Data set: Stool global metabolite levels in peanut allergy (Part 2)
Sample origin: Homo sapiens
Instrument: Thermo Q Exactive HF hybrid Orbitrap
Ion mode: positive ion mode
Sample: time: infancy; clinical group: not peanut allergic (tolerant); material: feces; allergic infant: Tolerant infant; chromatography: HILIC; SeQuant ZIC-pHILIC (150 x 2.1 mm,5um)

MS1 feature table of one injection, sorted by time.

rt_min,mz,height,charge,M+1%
2.93,331.266,1.8e5,-,-
2.93,165.128,1.8e5,-,-
2.93,245.227,1.7e5,-,-
2.93,185.154,1.5e5,-,-
2.93,326.212,1.4e5,-,-
2.93,211.170,1.4e5,-,-
2.93,101.060,1.3e5,-,-
2.93,394.288,1.3e5,-,-
2.93,329.251,1.3e5,-,-
2.93,149.023,1.3e5,-,-
2.93,495.366,1.2e5,-,-
2.93,225.186,1.2e5,-,-
2.93,306.281,1.2e5,-,-
2.93,300.261,1.2e5,-,-
2.93,260.194,1.1e5,-,-
2.93,293.192,1.1e5,-,-
2.93,307.192,9.9e4,-,-
2.93,167.144,9.7e4,-,-
2.93,181.159,9.7e4,-,-
2.93,118.066,9.5e4,-,-
2.93,532.330,9.3e4,-,-
2.93,326.232,9.2e4,-,-
2.93,161.133,9.0e4,-,-
2.93,356.279,9.0e4,-,-
2.93,139.112,9.0e4,-,-
2.93,344.281,8.7e4,-,-
2.93,775.485,8.6e4,2,97
2.93,820.014,8.6e4,-,-
2.93,288.253,8.6e4,-,-
2.93,433.294,8.5e4,-,-
2.93,405.292,8.3e4,-,-
2.93,524.396,7.9e4,-,-
2.93,459.350,7.8e4,-,-
2.93,348.291,7.3e4,-,-
2.93,119.086,7.3e4,-,-
2.93,125.133,7.3e4,-,-
2.93,347.250,7.3e4,-,-
2.93,153.128,7.1e4,-,-
2.93,271.228,7.1e4,-,-
2.93,340.283,7.0e4,-,-
2.93,441.338,6.9e4,-,-
2.93,340.286,6.7e4,-,-
2.93,332.317,6.7e4,-,-
2.93,376.258,6.6e4,-,-
2.96,466.231,3.1e5,1,20
2.96,307.218,2.9e5,1,34
2.96,318.302,2.7e5,1,25
2.96,283.263,2.5e5,-,-
2.96,327.008,2.1e5,-,-
2.96,322.275,1.9e5,-,-
2.96,329.007,1.8e5,-,-
2.96,95.086,1.8e5,-,-
2.96,273.204,1.7e5,-,-
2.96,337.237,1.6e5,-,-
2.96,329.004,1.5e5,-,-
2.96,319.226,1.5e5,-,-
2.96,169.123,1.4e5,-,-
2.96,479.371,1.3e5,-,-
2.96,91.055,1.3e5,-,-
2.96,246.098,1.3e5,-,-
2.96,193.159,1.3e5,-,-
2.96,295.190,1.2e5,-,-
2.96,495.371,1.1e5,-,-
2.96,183.138,1.1e5,-,-
2.96,111.117,1.1e5,-,-
2.96,199.170,1.0e5,-,-
2.96,567.026,1.0e5,-,-
2.96,327.216,9.7e4,-,-
2.96,316.184,9.4e4,-,-
2.96,305.248,9.2e4,-,-
2.96,143.107,8.9e4,-,-
2.96,348.224,8.3e4,-,-
2.96,496.368,8.0e4,-,-
2.96,331.002,8.0e4,-,-
2.96,306.278,7.9e4,-,-
2.96,123.117,7.6e4,-,-
2.96,929.578,7.4e4,2,77
2.96,81.071,7.4e4,-,-
2.96,682.228,7.1e4,-,-
2.96,163.149,7.1e4,-,-
2.96,135.117,7.0e4,-,-
2.96,426.194,6.8e4,-,-
2.96,622.892,6.8e4,-,-
2.96,620.594,6.7e4,-,-
2.96,83.086,6.6e4,-,-
2.96,341.267,6.5e4,-,-
2.96,323.259,6.3e4,-,-
2.99,223.097,3.3e5,-,-
2.99,267.123,3.2e5,-,-
2.99,316.138,2.9e5,-,-
2.99,105.070,2.4e5,-,-
2.99,177.055,2.2e5,-,-
2.99,149.024,2.0e5,-,-
2.99,327.010,1.8e5,-,-
2.99,346.259,1.7e5,-,-
2.99,109.102,1.6e5,-,-
2.99,236.113,1.6e5,-,-
2.99,298.275,1.5e5,-,-
2.99,269.210,1.5e5,-,-
2.99,270.185,1.4e5,-,-
